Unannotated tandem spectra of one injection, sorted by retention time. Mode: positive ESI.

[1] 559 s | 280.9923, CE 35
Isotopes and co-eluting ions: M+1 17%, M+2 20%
++++ [>50%]: 239.9069. +++ [15-50%]: 265.0901 239.2726. ++ [4-15%]: 271.9722 268.7037 263.1824 262.3040 252.9595 248.9085 245.2638 237.0394 235.1219 193.0370 165.0543 127.9718.

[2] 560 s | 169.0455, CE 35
++++ [>50%]: 127.9029. ++ [4-15%]: 145.8546.

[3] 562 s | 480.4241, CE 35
++++ [>50%]: 466.4980 452.9539 435.0508 434.1346 425.0636 421.1299 407.0003 399.8861 384.8908 366.1612. +++ [15-50%]: 456.2108 451.8634 441.9794 439.1053 436.0072 418.8781 406.1297 402.1276 367.1488 350.9385 337.1736 229.0605.

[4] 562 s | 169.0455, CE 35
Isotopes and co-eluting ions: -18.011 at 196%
++++ [>50%]: 127.9157. ++ [4-15%]: 145.8650.

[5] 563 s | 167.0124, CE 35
++++ [>50%]: 125.9285.

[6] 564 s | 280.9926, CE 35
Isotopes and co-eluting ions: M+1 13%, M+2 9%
++++ [>50%]: 241.9774. ++ [4-15%]: 265.0992 259.9281.

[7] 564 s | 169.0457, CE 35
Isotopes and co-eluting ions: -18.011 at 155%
++++ [>50%]: 127.9180. ++ [4-15%]: 145.8785.

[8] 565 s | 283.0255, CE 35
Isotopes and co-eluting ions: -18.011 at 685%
++++ [>50%]: 241.9187. ++ [4-15%]: 265.2054 259.7984 237.1924.

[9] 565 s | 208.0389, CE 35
++++ [>50%]: 166.8653. +++ [15-50%]: 186.9859 184.8411. ++ [4-15%]: 195.8632 190.2142 180.1043 163.9854 161.9987 152.0487 151.0749 133.1370.

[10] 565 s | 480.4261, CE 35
++++ [>50%]: 452.9754 435.1650. +++ [15-50%]: 434.1688 424.1071 406.9746 405.9200 392.7769 367.1215 366.1374 355.8871 350.9668. ++ [4-15%]: 475.4286 474.5779 465.0910 460.7766 459.3606 456.9627 445.0459 439.7641 432.4848 363.7469 335.4057.

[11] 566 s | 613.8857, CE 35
++++ [>50%]: 567.8582. +++ [15-50%]: 585.3035 584.3304. ++ [4-15%]: 567.0974 500.9510 500.0173.

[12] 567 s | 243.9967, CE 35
++++ [>50%]: 198.0146 184.9433. +++ [15-50%]: 202.8746. ++ [4-15%]: 226.0161 216.0212 184.0936.

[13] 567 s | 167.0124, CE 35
++++ [>50%]: 125.8827.

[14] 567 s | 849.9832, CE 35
++++ [>50%]: 832.1144 755.1797 735.9713 734.7618. +++ [15-50%]: 779.6119 776.9678 721.7040 605.2050 582.7903.

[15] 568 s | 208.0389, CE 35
++++ [>50%]: 166.9164. +++ [15-50%]: 190.1335 184.9381 162.0264. ++ [4-15%]: 187.1992 181.1954 164.1525 150.9647.

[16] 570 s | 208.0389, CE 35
++++ [>50%]: 166.9474. +++ [15-50%]: 187.1425 184.8866. ++ [4-15%]: 196.0814 190.0532 179.9151 164.0298 162.0245 151.9579 151.0878 138.1079.

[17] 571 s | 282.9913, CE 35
++++ [>50%]: 242.0064. ++ [4-15%]: 265.1925 237.1085.

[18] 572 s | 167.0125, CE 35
++++ [>50%]: 125.9338.

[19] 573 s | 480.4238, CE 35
++++ [>50%]: 453.0298 451.9319 434.9666 434.2287 406.0723 367.0434. +++ [15-50%]: 475.0916 458.9698 451.1284 449.7739 439.1471 425.0647 416.9288 415.6928 406.7354 386.2767 383.9843 366.1712 363.7150 350.9755 349.8470 348.7735.

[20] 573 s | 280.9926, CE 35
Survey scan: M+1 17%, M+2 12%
++++ [>50%]: 241.9597. ++ [4-15%]: 265.1948 237.1118.

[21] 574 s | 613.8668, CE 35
++++ [>50%]: 567.8679. +++ [15-50%]: 585.2582. ++ [4-15%]: 586.1427 584.4395 515.9856 500.1289 498.8705.

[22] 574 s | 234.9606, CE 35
++++ [>50%]: 217.0832. +++ [15-50%]: 189.0039 179.0773. ++ [4-15%]: 206.9218 198.0737 190.9114 163.0540 130.1672.

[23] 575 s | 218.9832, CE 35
++++ [>50%]: 173.0813. +++ [15-50%]: 190.9394 174.9096. ++ [4-15%]: 203.0964 200.9860.

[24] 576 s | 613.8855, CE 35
++++ [>50%]: 567.8813. ++ [4-15%]: 585.7918 585.1439 584.3185.

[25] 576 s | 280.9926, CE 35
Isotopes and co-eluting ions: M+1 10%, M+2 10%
++++ [>50%]: 242.0468. +++ [15-50%]: 259.7172. ++ [4-15%]: 264.7106 255.0428 236.9761.

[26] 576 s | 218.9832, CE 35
++++ [>50%]: 174.8173 173.0094. +++ [15-50%]: 190.9637. ++ [4-15%]: 200.9465.

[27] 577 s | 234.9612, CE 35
++++ [>50%]: 217.2070 188.9646. +++ [15-50%]: 198.2076 179.1552. ++ [4-15%]: 193.1563 190.9595 146.9320 87.9702.

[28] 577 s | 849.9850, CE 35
++++ [>50%]: 734.6772. +++ [15-50%]: 833.8657 823.6181 822.1119 816.7262 776.8517 735.8906 656.5839 468.0922. ++ [4-15%]: 807.8436 781.9830 720.0307.

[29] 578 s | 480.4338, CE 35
++++ [>50%]: 435.2730 366.9533. +++ [15-50%]: 471.1995 468.5484 457.0740 453.1125 452.1142 434.3392 421.1187 406.9877 405.9715 365.2349 350.8820. ++ [4-15%]: 466.8791 461.5008 458.8145 402.7510 398.9444 378.2005 349.7530 348.9162 346.1184.

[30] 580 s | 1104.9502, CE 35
++++ [>50%]: 785.9451.

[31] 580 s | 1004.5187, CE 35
++++ [>50%]: 978.8286 890.8956 874.8254. +++ [15-50%]: 916.1819 914.6704 889.6405 718.7963 656.5698.

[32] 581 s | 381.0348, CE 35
++++ [>50%]: 352.9708 336.6742 335.2531 266.2388. +++ [15-50%]: 363.9896 357.3108 354.1599 337.8524 325.3520 323.1255 306.8561 285.0067 283.8632 267.2665 226.8773 224.0252 222.8235 182.9745. ++ [4-15%]: 362.9088 361.8660 339.1928 268.1101.

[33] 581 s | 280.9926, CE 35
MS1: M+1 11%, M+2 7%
++++ [>50%]: 240.9820 236.0445 180.1420. +++ [15-50%]: 265.9672 265.1386 254.0561 252.9578 245.1263 239.1312 237.9526 235.0043. ++ [4-15%]: 273.0158 264.0771 263.1718 258.7563 226.1260 225.1794 222.9510 222.2692 198.8785 190.9643 121.0194.

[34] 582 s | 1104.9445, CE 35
++++ [>50%]: 990.2717 974.6949 876.6379.

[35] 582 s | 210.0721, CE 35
++++ [>50%]: 169.0176. +++ [15-50%]: 192.9590 191.9785 188.9519. ++ [4-15%]: 196.9005 186.9120 182.0653 167.9585 166.1688 164.0499 150.8896.

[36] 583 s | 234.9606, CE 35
++++ [>50%]: 217.1578. +++ [15-50%]: 189.0346 179.0923. ++ [4-15%]: 222.8321 214.2119 191.0124 188.1491 146.9884 130.0741.

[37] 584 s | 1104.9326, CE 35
++++ [>50%]: 1063.7618 1008.9572 898.9612 641.6635.

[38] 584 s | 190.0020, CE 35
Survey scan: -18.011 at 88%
++++ [>50%]: 162.0094 148.0188 147.0416 130.0370 129.0880. +++ [15-50%]: 177.7874 172.0017 171.1422 169.0219 157.0365 149.0008 144.0658 142.8793 134.0193 133.0523 130.8934. ++ [4-15%]: 182.0865 181.0636 167.0981 161.0128 101.0043 82.0973.

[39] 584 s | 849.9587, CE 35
++++ [>50%]: 736.0725 734.8095 720.1017. +++ [15-50%]: 831.2327 830.1558 765.8110 588.7114 344.8555. ++ [4-15%]: 801.5002 784.5152 676.0473 671.0682 670.2232 641.1192 589.6192 524.7613 467.2620.

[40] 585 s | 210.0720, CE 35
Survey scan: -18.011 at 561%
++++ [>50%]: 189.1441 169.0232. +++ [15-50%]: 192.0447 181.9225 168.1527 166.0647 163.9866. ++ [4-15%]: 206.8320 201.2177 197.9599 195.0812 186.9456 137.9369 108.9690.

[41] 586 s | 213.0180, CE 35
++++ [>50%]: 194.9751 184.9241 183.0916 168.9882 166.9960. +++ [15-50%]: 186.0278 171.8369 171.0410 165.0677 154.8667 148.9561. ++ [4-15%]: 201.0210 200.2415 176.8939 169.9130 157.1263 142.9721 141.0768 138.9173 127.0956 98.9834 98.1155.

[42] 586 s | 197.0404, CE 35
++++ [>50%]: 168.9967 152.9132. +++ [15-50%]: 175.9917 150.9712. ++ [4-15%]: 186.9451 179.1832 175.1246 167.0938 155.9229 139.1693 118.8850 105.0282.

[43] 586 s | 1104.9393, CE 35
++++ [>50%]: 672.5549.

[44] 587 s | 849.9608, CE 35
++++ [>50%]: 736.0344 734.7825 719.1360. +++ [15-50%]: 826.7820 820.0536 804.4048 736.9125 720.7973 622.2111. ++ [4-15%]: 840.7440 794.6306 786.6891 768.6427 753.2908 655.8205 638.9734 615.3138 589.5696 557.1065 510.1650.

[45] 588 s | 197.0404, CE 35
++++ [>50%]: 153.0255. +++ [15-50%]: 179.1206 168.8656. ++ [4-15%]: 187.1107 176.9384 176.1575 166.9605 150.9801 125.8321 124.9520 122.9612 104.9873.

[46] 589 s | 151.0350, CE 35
++++ [>50%]: 109.8626. ++ [4-15%]: 127.8384.

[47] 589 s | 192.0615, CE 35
++++ [>50%]: 179.9449 171.0766 151.0661. +++ [15-50%]: 173.9874 147.9687 146.9497 119.0831. ++ [4-15%]: 174.9567 173.0179 164.1221 161.8116 156.9205 149.1104 143.9100 83.9438.

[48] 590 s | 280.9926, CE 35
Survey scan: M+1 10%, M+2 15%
++++ [>50%]: 265.1256 236.9494 235.1505. +++ [15-50%]: 270.9377 263.2011 258.0824 254.8566 253.9022 252.8691 248.9730 211.1082. ++ [4-15%]: 279.0782 278.0978 276.2685 256.7872 234.2379 217.2207 202.2030 194.9690 193.2195 191.8500 167.0553.

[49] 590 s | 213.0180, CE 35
++++ [>50%]: 194.8992 184.8999 182.9785 168.9334 167.0705 98.9997. +++ [15-50%]: 200.8027 191.7752 185.9764 172.0331 155.0256 149.0166. ++ [4-15%]: 202.9263 199.9734 197.1828 196.1024 167.9345 152.1153 142.1147 125.1353 112.9270 109.1366.

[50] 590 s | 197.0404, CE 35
++++ [>50%]: 168.9988 153.0440. +++ [15-50%]: 178.9595 155.8822 154.8976 84.9368. ++ [4-15%]: 187.0092 184.8303 169.9171 140.8476 139.0294 94.9808.

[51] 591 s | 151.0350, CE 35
++++ [>50%]: 109.8839.

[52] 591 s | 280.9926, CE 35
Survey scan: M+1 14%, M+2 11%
++++ [>50%]: 265.0172 252.9609 235.1274. +++ [15-50%]: 273.1051 262.9679 239.9106 237.1097. ++ [4-15%]: 271.7983 270.9099 254.0624 249.1283 239.0829 236.0837 210.2557 204.9594 194.9732 194.1790 179.1238 165.0245 155.1399 139.0062 128.0335.

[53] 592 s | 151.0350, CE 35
++++ [>50%]: 109.8552. ++ [4-15%]: 127.7768.

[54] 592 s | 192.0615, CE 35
++++ [>50%]: 170.9500 150.9266. +++ [15-50%]: 174.1790 161.9012 146.0379. ++ [4-15%]: 176.8429 175.1550 173.2027 169.0124 164.1917 149.9731 148.1435 147.0529 133.0453 119.1090 95.1047 83.9628.

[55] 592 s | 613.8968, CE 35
++++ [>50%]: 568.0063. +++ [15-50%]: 585.8911 585.1872 567.3910 214.9431. ++ [4-15%]: 584.1620 572.7057 558.9721 540.9688 539.9369 517.5159 499.9561 499.0816 484.0215 460.0672 216.0654.

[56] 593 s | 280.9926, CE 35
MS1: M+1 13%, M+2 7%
++++ [>50%]: 264.9247 253.0729 239.8926 235.0797. +++ [15-50%]: 273.0592 271.1073 263.0067 239.0369 237.0360 236.0762 234.1157 164.9864. ++ [4-15%]: 275.1540 261.8523 257.7885 254.0801 222.2050 217.1396 208.9903 197.1803 163.0998 124.9830.

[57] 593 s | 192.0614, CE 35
++++ [>50%]: 171.0384 151.0081. +++ [15-50%]: 169.0858 164.0716 118.8842. ++ [4-15%]: 183.2026 180.9169 179.9261 174.0718 173.1406 171.9268 162.0842 160.1605 149.8798 149.1741 147.0627 145.9731 120.8609 93.0174 84.9052.

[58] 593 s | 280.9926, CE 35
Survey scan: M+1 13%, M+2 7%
++++ [>50%]: 240.8876 236.0056 180.1246. +++ [15-50%]: 265.1635 238.0636 222.9921. ++ [4-15%]: 269.9156 266.2611 264.1842 254.2944 240.2295 236.9404 235.0692 227.0801 226.1489 198.8941 182.9960 122.9398 121.0824.

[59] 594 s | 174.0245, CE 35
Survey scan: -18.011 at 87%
++++ [>50%]: 161.9387 153.1229. ++ [4-15%]: 171.0166 131.0977 127.8835.

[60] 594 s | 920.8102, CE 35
++++ [>50%]: 806.7303 804.7652 692.6132. +++ [15-50%]: 790.2580 770.1630 690.8757 688.8611 674.5703 556.8033.

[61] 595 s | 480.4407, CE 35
++++ [>50%]: 468.8816 459.1945 407.0574 366.8369 350.9988 349.8618. +++ [15-50%]: 474.6676 468.1452 459.9284 453.1267 452.3883 443.6922 442.8839 435.0955 434.0992 424.8421 420.9476 384.0486 331.0411 273.8325 258.0760 199.1322.

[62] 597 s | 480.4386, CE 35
++++ [>50%]: 459.4951 458.8612 452.9873 434.0757 406.9071 349.7457. +++ [15-50%]: 477.1602 474.8065 463.9393 463.0383 457.8732 452.2400 443.8343 442.7385 435.0079 405.9990 366.9722 350.8499 345.7205 344.9919 257.9089 199.0646.

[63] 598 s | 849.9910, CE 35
++++ [>50%]: 734.7698 719.8790. +++ [15-50%]: 820.3187 803.6550 736.7532 735.5192 721.0084. ++ [4-15%]: 836.5599 834.8889 784.8355 776.8000 727.7005 702.8193 605.5264 559.2322 556.8193 491.7372 467.1468.

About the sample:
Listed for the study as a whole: Petroselinum crispum, blank sample
Mass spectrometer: LTQ-FT (Thermo Fisher Scientific)
Run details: treatment: greenhouse grown; cultivar: Paramount; organism: Petroselinum crispum
Title: LC-MS analysis of parsley
Repository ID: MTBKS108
